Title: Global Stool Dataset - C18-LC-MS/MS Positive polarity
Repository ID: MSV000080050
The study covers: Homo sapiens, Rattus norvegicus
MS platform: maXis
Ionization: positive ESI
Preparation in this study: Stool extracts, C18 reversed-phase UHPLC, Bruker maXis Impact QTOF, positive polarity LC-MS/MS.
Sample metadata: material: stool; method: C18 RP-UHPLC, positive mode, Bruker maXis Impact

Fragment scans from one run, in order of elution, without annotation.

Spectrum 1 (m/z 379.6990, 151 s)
110.0711: 21, 120.0808: 23, 124.0734: 27, 128.1055: 18, 129.1027: 38, 130.0516: 29, 136.0739: 42, 138.0876: 20, 140.0820: 25, 142.1060: 19, 143.1212: 43, 144.0758: 29, 147.1119: 21, 155.0819: 27, 157.1315: 37, 159.0898: 25, 163.0405: 19, 164.0710: 20, 169.1266: 20, 173.1256: 57, 185.0921: 26, 196.1254: 22, 199.1099: 24, 200.1376: 22, 201.1206: 31, 203.1021: 49, 204.0855: 23, 216.0883: 100, 230.0982: 21, 231.1451: 21, 240.0871: 27, 241.0995: 20, 246.0963: 26, 280.1778: 19, 286.0894: 44, 287.0875: 26

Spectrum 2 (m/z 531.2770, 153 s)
116.0685: 38, 129.1018: 26, 143.0689: 23, 147.0739: 25, 154.0497: 12, 155.0805: 22, 157.0962: 31, 171.1114: 17, 171.1472: 12, 173.1270: 15, 187.1067: 74, 189.0833: 12, 191.0893: 12, 196.0606: 13, 201.1240: 100, 202.1256: 15, 212.1022: 53, 213.0983: 20, 213.1594: 13, 215.1011: 12, 228.1348: 21, 229.1165: 61, 230.1162: 12, 231.1134: 14, 241.1112: 13, 243.1370: 14, 247.1050: 12, 268.1236: 17, 284.0856: 14, 286.1384: 91, 315.1970: 16, 320.1477: 13, 351.1675: 15, 357.2117: 17, 365.1862: 16, 385.2084: 19

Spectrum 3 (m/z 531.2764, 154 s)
100.0741: 14, 101.0728: 20, 116.0734: 15, 129.1043: 36, 136.0740: 18, 143.0677: 16, 143.1157: 26, 147.0745: 25, 150.0556: 17, 155.0798: 23, 156.1050: 19, 157.0975: 22, 172.1086: 12, 173.0894: 16, 187.1071: 83, 188.1076: 25, 199.1448: 15, 201.1227: 100, 202.1252: 19, 212.1026: 66, 214.1155: 12, 217.1226: 13, 221.1279: 14, 223.1075: 15, 226.1165: 14, 229.1175: 63, 229.1586: 15, 230.1147: 17, 243.1252: 15, 244.1689: 13, 263.1344: 14, 279.1351: 15, 280.1579: 16, 286.1390: 74, 287.1400: 23, 315.2025: 33

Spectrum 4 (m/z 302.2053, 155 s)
98.0659: 8, 104.0484: 9, 107.0697: 9, 110.0720: 12, 119.0506: 9, 128.1102: 11, 129.1003: 8, 136.0731: 19, 141.0980: 8, 143.1177: 18, 144.0775: 8, 144.1003: 9, 146.0608: 9, 148.0783: 10, 157.1328: 100, 158.1355: 13, 159.0929: 9, 171.1217: 7, 175.1186: 13, 177.0672: 8, 184.0711: 8, 185.1272: 12, 187.1090: 7, 192.0733: 8, 195.0907: 28, 209.0958: 7, 224.0658: 7, 225.0967: 7, 231.1718: 24, 255.1441: 7, 257.1148: 8, 259.1325: 8, 267.1100: 7, 272.1729: 8, 285.1237: 9, 300.1358: 7

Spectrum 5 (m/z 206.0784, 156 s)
93.0561: 2, 94.0644: 19, 95.0449: 1, 95.0702: 6, 104.0342: 1, 108.0824: 1, 109.0359: 1, 114.9612: 1, 116.0486: 1, 118.0651: 3, 122.0586: 2, 123.0673: 45, 124.0716: 8, 129.9762: 1, 131.0686: 2, 136.0718: 1, 137.0242: 1, 137.0831: 2, 137.1126: 1, 141.0980: 1, 146.9830: 1, 148.0622: 1, 157.0796: 1, 159.9674: 1, 164.1476: 1, 186.0742: 4, 187.0678: 2, 189.0249: 1, 206.0782: 100

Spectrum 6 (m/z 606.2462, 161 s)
126.0556: 61, 132.0833: 24, 136.0769: 23, 138.0540: 100, 144.0701: 41, 156.0796: 28, 157.0978: 24, 159.0961: 24, 168.0628: 36, 173.0898: 33, 178.0845: 28, 186.0751: 48, 197.1296: 23, 201.1217: 88, 202.1196: 32, 204.0876: 60, 213.0794: 25, 215.1374: 27, 217.1155: 44, 224.1398: 36, 229.1172: 47, 243.1307: 23, 247.0686: 29, 269.0593: 23, 273.1384: 31, 276.1379: 23, 276.1614: 27, 278.1529: 24, 292.1211: 44, 299.1677: 24, 310.1312: 53, 313.0815: 30, 329.1825: 25, 340.1497: 68, 357.1771: 45, 358.1596: 50

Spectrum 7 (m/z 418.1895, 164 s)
110.0732: 23, 118.0876: 17, 129.1033: 23, 132.0449: 21, 133.0528: 14, 134.0593: 18, 136.0383: 33, 136.0749: 26, 137.0765: 15, 138.0531: 18, 140.0318: 13, 147.0700: 16, 150.0536: 78, 151.0378: 30, 152.0525: 43, 153.0539: 13, 161.0229: 13, 173.1290: 24, 178.0500: 100, 179.0339: 49, 180.0468: 58, 182.0450: 33, 187.0711: 14, 187.1068: 15, 196.0608: 40, 206.0779: 20, 217.0983: 13, 220.0609: 20, 238.0685: 30, 240.1343: 13, 280.0914: 15, 287.1393: 16, 326.1049: 47, 327.1042: 13, 328.0991: 13, 344.1167: 61

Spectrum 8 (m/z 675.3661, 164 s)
102.0541: 14, 129.1021: 18, 157.0936: 13, 172.0678: 12, 173.0865: 14, 173.1307: 19, 186.1209: 15, 191.1188: 11, 201.1218: 41, 229.1166: 17, 240.1287: 11, 241.0790: 16, 254.1161: 11, 269.0838: 11, 272.1207: 15, 287.1001: 100, 288.1022: 11, 295.1501: 11, 301.1189: 12, 301.1483: 25, 327.1750: 12, 331.1240: 11, 341.1507: 15, 356.1932: 12, 358.1700: 40, 384.1779: 17, 386.1651: 47, 387.1745: 14, 440.2175: 15, 457.2325: 12, 468.2125: 12, 473.2711: 15, 483.2537: 33, 485.2326: 21, 501.2622: 12, 675.3745: 14

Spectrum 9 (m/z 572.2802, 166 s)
110.0707: 43, 117.0637: 13, 120.0815: 12, 126.0519: 14, 129.1004: 23, 133.0605: 14, 136.0795: 14, 156.0756: 100, 161.1059: 12, 175.0943: 12, 185.1676: 13, 197.1297: 16, 199.1021: 19, 200.0964: 14, 200.1414: 21, 201.1246: 19, 203.1034: 19, 213.1204: 21, 213.1584: 22, 215.1405: 19, 221.1299: 14, 227.1014: 12, 229.1126: 17, 229.1556: 17, 231.1746: 12, 239.1345: 13, 245.1187: 18, 255.1448: 19, 256.0844: 12, 259.1011: 20, 273.1158: 13, 274.1146: 13, 282.1056: 12, 287.1448: 26, 301.1229: 15, 572.2873: 13

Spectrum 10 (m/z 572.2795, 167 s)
110.0712: 50, 116.0693: 27, 120.0795: 29, 129.1003: 26, 130.0842: 32, 136.0354: 23, 136.0740: 30, 156.0765: 100, 171.0775: 23, 187.1077: 37, 187.1431: 21, 198.0833: 28, 212.1032: 28, 215.1386: 47, 217.1267: 26, 227.1004: 34, 228.1299: 20, 229.1204: 42, 229.1568: 32, 230.0700: 24, 243.1310: 24, 247.1520: 20, 254.0913: 24, 255.1387: 31, 259.1017: 21, 272.1592: 20, 274.1154: 28, 276.1487: 20, 300.1583: 29, 311.1407: 20, 354.1460: 21, 357.1683: 31, 360.1408: 34, 385.1013: 22, 400.1493: 21, 570.2486: 22

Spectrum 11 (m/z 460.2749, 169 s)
110.0706: 15, 116.0688: 18, 120.0796: 13, 129.1009: 11, 130.0486: 47, 136.0741: 13, 141.0703: 10, 143.1152: 10, 147.0750: 58, 147.1063: 9, 148.0786: 9, 156.0754: 18, 157.0977: 11, 169.0711: 15, 173.1279: 100, 187.1087: 16, 189.1039: 10, 195.0932: 11, 197.1279: 9, 200.0654: 9, 201.1220: 62, 203.1083: 12, 211.1159: 10, 212.1053: 11, 215.1398: 17, 229.1163: 11, 231.0947: 10, 243.1319: 20, 244.1322: 11, 260.1595: 35, 261.1526: 9, 263.1352: 11, 301.1161: 19, 302.1154: 10, 329.1816: 11, 408.1985: 9

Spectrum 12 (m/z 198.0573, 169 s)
106.0626: 4, 108.0431: 81, 109.0518: 100, 110.0570: 5, 122.0488: 4, 131.0890: 3, 131.9576: 3, 132.0603: 4, 138.0545: 3, 140.0151: 5, 141.0228: 32, 143.0449: 3, 146.0567: 3, 147.0553: 4, 151.0603: 8, 151.1083: 3, 152.0454: 3, 153.0620: 3, 153.1161: 3, 154.0628: 4, 156.0462: 23, 157.0530: 7, 157.0717: 4, 157.1020: 3, 158.0399: 4, 161.0427: 3, 164.0661: 3, 165.0140: 3, 166.0054: 3, 167.0431: 3, 170.0547: 3, 172.0721: 5, 180.0447: 3, 183.0308: 3, 186.1093: 3, 198.0541: 4

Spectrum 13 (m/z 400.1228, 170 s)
107.0475: 35, 110.0706: 54, 116.0692: 48, 120.0788: 32, 132.0446: 36, 134.0586: 44, 136.0387: 32, 136.0739: 83, 144.0804: 52, 150.0538: 92, 151.0374: 53, 152.0688: 40, 162.0893: 62, 163.0939: 34, 171.1485: 57, 175.1210: 39, 178.0476: 100, 179.0345: 52, 182.0422: 33, 187.1051: 40, 196.0605: 73, 199.0713: 34, 199.1432: 30, 206.0784: 46, 220.0656: 34, 231.1706: 42, 236.0354: 85, 238.0677: 44, 259.1130: 53, 301.1196: 36, 316.1688: 51, 319.1684: 35, 352.1871: 91, 353.1849: 34, 381.1376: 32, 398.1927: 50

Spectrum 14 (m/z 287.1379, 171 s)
105.0321: 18, 120.0787: 17, 122.0678: 18, 123.0432: 18, 127.0537: 23, 129.0993: 22, 130.0631: 30, 130.0838: 18, 135.0594: 16, 144.0786: 41, 145.0814: 17, 146.0610: 22, 146.1172: 23, 156.0786: 37, 159.0311: 18, 159.1143: 17, 161.0730: 18, 165.0594: 17, 167.0785: 21, 168.0803: 33, 170.0612: 34, 170.0955: 100, 171.1081: 20, 172.1046: 17, 174.0857: 24, 179.0672: 18, 180.0791: 48, 183.1492: 18, 197.0959: 18, 198.0893: 22, 199.0712: 23, 208.0726: 17, 210.0913: 25, 216.1029: 56, 240.0716: 19, 241.1134: 20

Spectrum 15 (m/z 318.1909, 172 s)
108.0450: 55, 109.0531: 22, 110.0698: 17, 111.0809: 17, 120.0809: 15, 129.0670: 15, 130.0625: 16, 136.0728: 15, 139.0750: 37, 140.0160: 21, 144.1000: 20, 150.0397: 25, 152.0735: 15, 157.0841: 58, 158.1155: 29, 159.1114: 18, 167.0269: 79, 173.1261: 15, 182.0617: 18, 190.0988: 15, 191.1160: 18, 199.0856: 29, 200.0694: 83, 217.0960: 46, 219.1326: 16, 223.0787: 19, 241.0996: 32, 259.1069: 100, 260.1125: 17, 283.1042: 54, 284.1134: 17, 298.0622: 44, 299.1032: 17, 301.1164: 48, 316.0739: 41, 318.1905: 62

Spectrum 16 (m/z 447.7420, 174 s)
110.0705: 25, 120.0794: 35, 129.0659: 23, 129.1016: 20, 136.0748: 16, 155.0824: 17, 159.0779: 17, 159.1130: 68, 173.0895: 18, 173.1277: 22, 177.1036: 18, 181.0620: 15, 181.1022: 18, 188.0691: 27, 191.1025: 33, 193.0968: 14, 198.0852: 24, 203.1003: 15, 205.1012: 18, 215.1375: 100, 216.0980: 41, 217.0799: 15, 231.1718: 19, 244.1623: 17, 245.1186: 18, 247.1141: 16, 249.1194: 14, 255.1092: 17, 259.0992: 16, 263.1327: 15, 269.1575: 27, 272.1349: 19, 297.1537: 20, 301.1172: 17, 409.1894: 25, 446.1877: 21

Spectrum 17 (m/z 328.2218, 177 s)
103.0524: 7, 105.0687: 7, 110.0694: 10, 115.0874: 14, 118.0653: 7, 118.0829: 7, 119.0491: 21, 120.0797: 11, 123.0786: 10, 124.0805: 8, 134.0535: 7, 136.0745: 82, 137.0790: 17, 146.0599: 11, 147.0531: 7, 151.0778: 7, 152.1032: 8, 164.0772: 9, 166.0858: 8, 170.0579: 9, 173.1282: 7, 181.0569: 7, 181.0955: 11, 183.1474: 11, 185.1608: 7, 195.0889: 8, 207.0570: 7, 209.1254: 7, 210.1124: 7, 211.0866: 9, 215.1384: 100, 216.1404: 17, 223.0666: 10, 229.1231: 7, 249.1434: 8, 269.0943: 8

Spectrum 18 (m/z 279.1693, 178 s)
93.0713: 2, 103.0537: 20, 104.0553: 3, 105.0666: 2, 110.0748: 3, 115.0520: 3, 118.0630: 5, 120.0801: 100, 121.0836: 11, 125.0717: 2, 129.1013: 4, 130.0649: 10, 132.0397: 2, 132.0800: 6, 142.0631: 4, 143.0733: 2, 144.0794: 2, 145.0622: 2, 146.0587: 8, 156.0746: 2, 157.0706: 2, 159.0910: 15, 159.1169: 3, 160.0915: 2, 162.0915: 2, 166.1297: 2, 170.0593: 6, 171.0651: 2, 172.1135: 2, 183.1489: 4, 187.0877: 3, 188.0707: 14, 189.0701: 2, 232.0989: 3, 248.0183: 2, 270.1213: 2

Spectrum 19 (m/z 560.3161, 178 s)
120.0795: 19, 129.1030: 36, 130.0633: 18, 145.0582: 14, 156.0771: 25, 157.0644: 13, 157.1311: 14, 167.0822: 15, 173.0552: 14, 186.0864: 32, 187.1045: 20, 187.1458: 14, 188.0689: 29, 195.1147: 24, 200.1346: 14, 200.1719: 17, 205.0966: 20, 212.1389: 14, 213.0853: 15, 215.1382: 19, 217.0790: 15, 228.1328: 27, 229.1336: 16, 229.1527: 15, 230.0753: 14, 245.0807: 14, 255.1474: 16, 263.1378: 100, 298.1162: 14, 315.1442: 69, 316.1320: 43, 317.1282: 16, 333.1568: 18, 338.2178: 14, 356.2301: 14, 560.3179: 58

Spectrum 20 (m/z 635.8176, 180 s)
115.0512: 10, 129.1014: 100, 157.0954: 38, 169.0950: 13, 184.0710: 16, 187.1079: 11, 199.1044: 12, 201.0963: 18, 202.0854: 13, 213.0868: 30, 214.1173: 13, 216.0969: 13, 219.1084: 11, 226.1176: 15, 244.1299: 17, 259.0964: 10, 268.1294: 11, 286.1056: 10, 310.1385: 39, 312.1301: 12, 326.1704: 15, 327.1663: 10, 330.1392: 13, 345.1869: 11, 358.1722: 15, 363.1892: 10, 395.2350: 10, 423.2215: 18, 441.1966: 13, 450.2052: 11, 451.1923: 11, 458.2390: 10, 468.2220: 16, 486.2282: 12, 538.2494: 24, 539.2460: 10

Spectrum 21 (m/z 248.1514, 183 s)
91.0542: 3, 103.0541: 7, 104.0620: 6, 107.0480: 7, 110.0969: 5, 112.1117: 15, 113.0705: 10, 119.0486: 6, 120.0565: 9, 123.0443: 3, 129.1390: 3, 131.0482: 18, 135.0435: 3, 141.0690: 4, 145.0643: 3, 147.0438: 2, 153.0702: 4, 154.0768: 3, 155.1169: 58, 156.1211: 6, 163.0384: 3, 178.0762: 9, 179.0837: 11, 181.0643: 6, 182.0714: 12, 183.0767: 3, 197.0948: 8, 207.0783: 9, 210.0667: 21, 211.0726: 6, 212.1738: 4, 225.0904: 100, 226.0928: 18, 227.0958: 4, 229.2027: 4, 239.1083: 4

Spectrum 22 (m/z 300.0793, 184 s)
108.0442: 36, 109.0510: 22, 110.0693: 9, 117.0532: 5, 119.0597: 11, 124.0349: 5, 132.0817: 8, 134.0481: 6, 135.0533: 7, 136.0743: 14, 137.0679: 6, 140.0162: 8, 144.1015: 7, 148.0795: 6, 149.0148: 11, 150.0233: 11, 151.0317: 100, 152.0320: 7, 153.0298: 11, 159.0933: 7, 169.0726: 5, 170.0604: 32, 183.0669: 8, 190.0497: 6, 195.1144: 6, 205.0700: 9, 211.0821: 7, 213.0435: 11, 214.0547: 7, 226.0875: 19, 239.0839: 7, 241.0399: 19, 282.0700: 27, 283.0719: 6, 283.1061: 12, 300.0813: 66

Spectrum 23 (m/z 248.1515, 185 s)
91.0544: 3, 103.0533: 5, 104.0614: 6, 107.0490: 9, 110.0957: 4, 112.1117: 15, 113.0706: 9, 119.0487: 5, 120.0561: 7, 129.1377: 3, 131.0489: 13, 141.0686: 3, 153.0670: 3, 153.1022: 2, 154.0762: 4, 155.1173: 50, 156.1210: 5, 163.0380: 3, 169.0635: 3, 169.0986: 2, 178.0759: 5, 179.0848: 9, 181.0633: 5, 182.0715: 9, 195.0791: 3, 197.0583: 4, 197.0950: 7, 197.1283: 3, 207.0798: 7, 210.0672: 22, 211.0721: 8, 212.1750: 3, 223.0738: 3, 225.0902: 100, 226.0931: 15, 239.1065: 2

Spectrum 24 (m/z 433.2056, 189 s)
110.0712: 12, 120.0805: 18, 123.0443: 10, 129.1009: 25, 130.0845: 14, 132.1027: 18, 136.0761: 13, 137.0590: 11, 140.0780: 15, 143.1152: 28, 147.1140: 14, 155.1182: 13, 156.1074: 12, 159.0888: 32, 159.1141: 18, 171.1109: 16, 173.1285: 44, 183.1128: 14, 187.1055: 24, 187.1416: 36, 197.1274: 12, 201.1218: 56, 202.1241: 17, 203.1394: 11, 209.0904: 10, 215.1368: 17, 217.1371: 12, 229.1125: 13, 233.1445: 16, 243.1296: 10, 251.1098: 11, 252.0575: 10, 263.1356: 16, 269.1299: 12, 270.1947: 10, 433.2040: 100

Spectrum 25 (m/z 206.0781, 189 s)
85.9154: 2, 94.0651: 16, 95.0718: 12, 97.9897: 2, 103.0558: 3, 105.0680: 2, 107.0524: 2, 107.0720: 3, 110.0685: 4, 120.0798: 3, 120.9297: 2, 122.8631: 2, 123.0673: 40, 124.0696: 7, 130.0624: 4, 131.0208: 2, 132.0829: 3, 138.0639: 2, 143.0709: 3, 144.0830: 2, 145.0878: 2, 146.0571: 4, 147.0932: 4, 148.0405: 2, 149.1105: 2, 157.0726: 2, 162.0453: 2, 169.0737: 3, 171.1113: 3, 174.1067: 2, 177.1413: 2, 181.0784: 2, 186.0747: 2, 186.0958: 2, 188.0642: 2, 206.0781: 100

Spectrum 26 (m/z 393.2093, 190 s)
110.0714: 16, 120.0795: 33, 128.0682: 7, 129.0663: 9, 129.1017: 21, 136.0757: 13, 146.1006: 6, 152.0719: 10, 166.0312: 13, 183.1120: 7, 185.0116: 21, 185.1653: 8, 188.0672: 7, 193.0428: 11, 198.1297: 6, 199.1100: 6, 201.1201: 6, 205.0999: 6, 216.0876: 58, 217.0844: 11, 219.0571: 15, 223.1112: 8, 225.1711: 9, 240.0866: 25, 241.0937: 8, 246.0952: 11, 251.1381: 7, 263.1366: 9, 268.0852: 6, 276.1383: 6, 279.1352: 11, 300.1074: 34, 301.1118: 12, 321.1850: 7, 375.0766: 10, 393.2079: 100

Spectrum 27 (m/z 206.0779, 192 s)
93.0602: 2, 94.0648: 18, 95.0721: 9, 103.0539: 2, 104.8998: 2, 105.0681: 3, 115.0559: 2, 116.1043: 2, 117.0766: 2, 119.0707: 2, 120.0831: 2, 122.0594: 3, 123.0086: 2, 123.0676: 46, 124.0716: 8, 125.0608: 2, 130.0670: 5, 132.0758: 2, 135.0596: 2, 136.0727: 2, 137.0627: 2, 137.0807: 3, 137.1069: 3, 142.0062: 2, 145.0656: 2, 146.0832: 2, 147.0771: 2, 148.1010: 2, 148.1227: 2, 151.0320: 2, 158.0250: 2, 161.0744: 2, 176.1200: 2, 177.1413: 2, 187.0761: 2, 206.0782: 100

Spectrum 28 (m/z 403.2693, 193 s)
110.0702: 27, 120.0787: 52, 123.0435: 21, 124.0763: 21, 129.1027: 75, 132.0795: 20, 136.0735: 45, 138.0934: 22, 149.1073: 30, 158.0937: 22, 160.0781: 22, 162.0927: 26, 171.1119: 30, 172.0990: 22, 173.1288: 33, 179.0907: 20, 180.1001: 43, 185.1621: 23, 187.1426: 22, 195.1112: 100, 196.1212: 61, 199.1015: 32, 200.1399: 31, 201.1231: 27, 205.0952: 30, 208.0950: 20, 215.0634: 20, 215.1364: 22, 221.1277: 20, 229.1491: 21, 238.0972: 20, 244.1123: 20, 279.1911: 63, 361.2184: 24, 401.1902: 27, 403.2712: 44

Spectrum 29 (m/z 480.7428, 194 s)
99.0557: 11, 110.0710: 11, 120.0809: 8, 129.1016: 34, 130.0628: 12, 132.0806: 18, 136.0750: 12, 143.1162: 6, 153.1010: 11, 156.0741: 6, 158.0835: 8, 159.0895: 25, 169.1326: 7, 170.0596: 13, 171.1129: 19, 182.1278: 6, 183.1116: 7, 185.1021: 6, 187.0847: 34, 199.1093: 6, 210.1196: 6, 215.1377: 100, 216.1396: 11, 222.1220: 7, 230.1275: 22, 258.1219: 15, 259.1762: 6, 263.1377: 7, 272.0891: 6, 297.1569: 6, 298.1498: 6, 315.1687: 11, 343.1232: 6, 457.2521: 6, 461.2393: 6, 471.2199: 6

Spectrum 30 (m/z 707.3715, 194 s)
120.0803: 30, 129.0656: 13, 173.0922: 15, 186.0870: 27, 191.1017: 18, 200.1010: 29, 219.1087: 18, 229.1277: 35, 233.1634: 100, 257.1234: 56, 258.1271: 14, 259.1783: 14, 261.1583: 29, 271.1402: 15, 283.1387: 16, 300.1645: 27, 301.1522: 16, 318.1802: 43, 319.1729: 13, 328.1594: 38, 329.1625: 13, 361.2237: 15, 376.1980: 16, 389.2172: 17, 404.1908: 29, 429.2079: 24, 447.2231: 36, 472.2518: 13, 475.2274: 17, 489.2804: 23, 517.2759: 41, 518.2772: 17, 560.3126: 21, 588.3138: 23, 689.3571: 13, 707.3694: 45

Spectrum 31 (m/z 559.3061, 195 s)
120.0802: 12, 129.1038: 13, 136.0749: 13, 143.1181: 15, 145.0578: 8, 147.0798: 8, 157.0612: 12, 157.0964: 15, 171.1117: 17, 182.1287: 10, 183.1126: 14, 185.0904: 13, 187.1073: 15, 199.1053: 11, 200.1381: 26, 201.1240: 18, 203.1012: 15, 210.1245: 9, 211.1075: 15, 215.1379: 100, 216.1431: 8, 228.1328: 20, 229.1543: 41, 231.1010: 8, 242.1542: 10, 246.1243: 8, 258.1411: 10, 300.1515: 14, 302.1686: 8, 311.1665: 11, 312.1517: 10, 316.1369: 9, 327.1631: 10, 329.1804: 21, 330.1996: 19, 353.1832: 8

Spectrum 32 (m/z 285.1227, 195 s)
107.0475: 5, 110.0634: 6, 114.0671: 7, 117.0679: 5, 120.0804: 9, 131.0481: 10, 132.0565: 11, 132.0789: 6, 133.0527: 9, 134.0601: 7, 134.0953: 5, 136.0751: 8, 137.0660: 5, 141.0625: 5, 147.0408: 6, 148.0751: 8, 149.0824: 20, 150.0859: 6, 161.1133: 5, 164.0310: 7, 170.0571: 10, 170.0876: 5, 179.0169: 5, 179.0505: 7, 181.0529: 9, 194.0460: 6, 195.0830: 7, 196.0775: 100, 197.0788: 15, 198.0792: 5, 205.0754: 6, 227.1287: 5, 229.1428: 5, 238.0982: 4, 263.1299: 5, 268.0543: 6

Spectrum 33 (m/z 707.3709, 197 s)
185.1282: 35, 186.0874: 50, 187.0828: 28, 187.1057: 30, 201.1209: 37, 203.0637: 39, 212.0976: 28, 213.1228: 29, 213.1553: 34, 216.0967: 30, 229.1251: 40, 231.0981: 41, 233.1646: 75, 243.1376: 36, 244.0910: 28, 244.1298: 39, 257.1226: 68, 259.1792: 52, 261.1594: 37, 301.1566: 28, 318.1775: 35, 328.1564: 100, 371.2043: 30, 373.1776: 29, 404.1877: 34, 407.1490: 29, 420.1578: 50, 429.2132: 29, 446.2378: 42, 447.2215: 40, 475.2274: 40, 517.2754: 29, 560.3162: 34, 561.2967: 28, 588.3076: 37, 707.3713: 58

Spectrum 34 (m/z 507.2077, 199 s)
102.0560: 5, 116.0705: 8, 120.0811: 10, 129.1013: 8, 130.0870: 7, 136.0754: 14, 155.0794: 6, 156.0755: 5, 166.0867: 6, 169.1357: 5, 179.1166: 5, 181.0593: 10, 185.0920: 11, 186.0927: 5, 187.1441: 7, 195.0727: 5, 199.0699: 12, 201.1218: 5, 209.0568: 5, 213.0869: 6, 215.1388: 5, 217.0821: 10, 217.1332: 5, 221.1293: 5, 227.0681: 6, 230.1357: 8, 244.1278: 5, 244.1575: 5, 245.0740: 7, 263.1383: 100, 264.1415: 38, 269.1252: 5, 296.1276: 5, 299.1373: 5, 315.1341: 5, 343.1229: 7

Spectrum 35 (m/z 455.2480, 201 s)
110.0710: 28, 120.0804: 20, 123.0434: 13, 129.1022: 29, 133.0841: 13, 136.0765: 22, 141.0651: 10, 149.0617: 15, 156.0756: 11, 159.0761: 39, 165.0535: 14, 166.0872: 8, 183.1104: 8, 187.0713: 17, 197.1023: 8, 197.1259: 17, 201.1243: 9, 205.1327: 10, 206.1164: 76, 220.1346: 13, 221.1281: 18, 222.1113: 100, 223.1441: 9, 229.1543: 32, 251.1138: 8, 277.1902: 17, 292.2016: 8, 293.1837: 19, 294.2163: 13, 312.1287: 14, 344.1812: 8, 348.2018: 9, 355.1714: 14, 383.1704: 10, 441.2388: 13, 453.2121: 12

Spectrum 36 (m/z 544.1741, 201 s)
110.0711: 9, 116.0687: 4, 120.0798: 5, 124.0754: 12, 136.0751: 5, 138.0903: 48, 139.0917: 6, 143.1168: 7, 147.0727: 4, 168.0632: 5, 173.1295: 6, 201.1245: 7, 202.1307: 4, 213.0855: 4, 215.1385: 9, 229.1169: 4, 238.1215: 4, 243.1333: 5, 272.1584: 4, 279.1318: 20, 284.0934: 5, 301.1116: 5, 308.0916: 15, 312.1540: 6, 336.2015: 4, 372.0533: 11, 385.0832: 19, 390.0637: 21, 391.0675: 7, 403.0944: 100, 404.0972: 24, 405.0909: 9, 407.0904: 22, 408.0897: 5, 439.1535: 4, 544.1685: 4

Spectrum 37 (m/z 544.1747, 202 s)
110.0718: 8, 124.0739: 11, 129.1030: 4, 136.0748: 4, 138.0908: 50, 139.0935: 5, 143.1171: 3, 156.0758: 3, 168.0640: 8, 187.1096: 7, 192.1013: 3, 201.1225: 4, 213.0866: 3, 215.1363: 8, 228.1315: 3, 229.1151: 4, 229.1564: 5, 230.0697: 3, 244.1293: 3, 258.1116: 3, 279.1349: 7, 308.0908: 10, 309.0948: 4, 314.1811: 3, 340.0667: 3, 344.0583: 7, 372.0529: 11, 385.0859: 11, 390.0638: 24, 391.0685: 7, 403.0957: 100, 404.0962: 25, 405.0887: 9, 407.0916: 19, 408.0956: 5, 544.1828: 5

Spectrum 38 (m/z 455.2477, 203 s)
107.0475: 10, 110.0692: 15, 116.0714: 7, 120.0802: 19, 123.0424: 12, 129.1019: 14, 136.0750: 26, 138.0893: 6, 151.0381: 7, 165.0543: 17, 167.0893: 6, 173.0910: 6, 173.1280: 10, 183.1129: 8, 201.1215: 7, 205.1313: 26, 206.1165: 86, 215.1380: 11, 220.1313: 13, 221.1274: 22, 222.1121: 100, 229.1545: 23, 245.0446: 8, 272.1743: 6, 276.2067: 12, 277.1916: 13, 292.2011: 12, 293.1867: 10, 294.2166: 11, 310.2107: 13, 344.1800: 10, 351.0743: 8, 369.0988: 9, 387.1881: 7, 441.2359: 19, 453.2093: 14

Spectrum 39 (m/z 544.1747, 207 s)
120.0800: 3, 123.0670: 2, 124.0746: 13, 136.0756: 3, 138.0911: 63, 139.0936: 5, 146.0595: 3, 157.1310: 2, 168.0643: 6, 200.1391: 7, 201.1221: 2, 203.1004: 3, 215.1026: 2, 215.1392: 3, 228.1334: 4, 229.1555: 5, 308.0902: 12, 309.0943: 4, 330.0416: 2, 344.0553: 6, 372.0528: 11, 373.0537: 3, 385.0833: 15, 386.0781: 3, 387.0732: 2, 389.0793: 3, 390.0632: 21, 391.0667: 5, 401.0793: 3, 403.0952: 100, 404.0972: 27, 405.0912: 7, 406.0882: 2, 407.0898: 27, 408.0908: 5, 544.1719: 2

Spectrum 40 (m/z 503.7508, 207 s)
112.0875: 42, 117.0661: 68, 120.0798: 87, 129.0634: 62, 130.0890: 42, 132.1018: 66, 136.0752: 59, 143.1201: 47, 144.0741: 55, 145.0605: 71, 147.0745: 58, 157.1339: 39, 159.0927: 37, 166.0878: 47, 171.0752: 41, 172.0696: 35, 175.1205: 50, 183.1126: 49, 187.1075: 39, 199.1041: 36, 200.1382: 80, 201.1217: 43, 212.1004: 36, 216.1176: 36, 217.1366: 44, 227.1027: 100, 229.1172: 57, 230.1378: 98, 233.1098: 42, 242.1476: 46, 274.1197: 36, 279.1702: 48, 287.1469: 79, 344.1798: 76, 422.7148: 45, 501.2726: 44
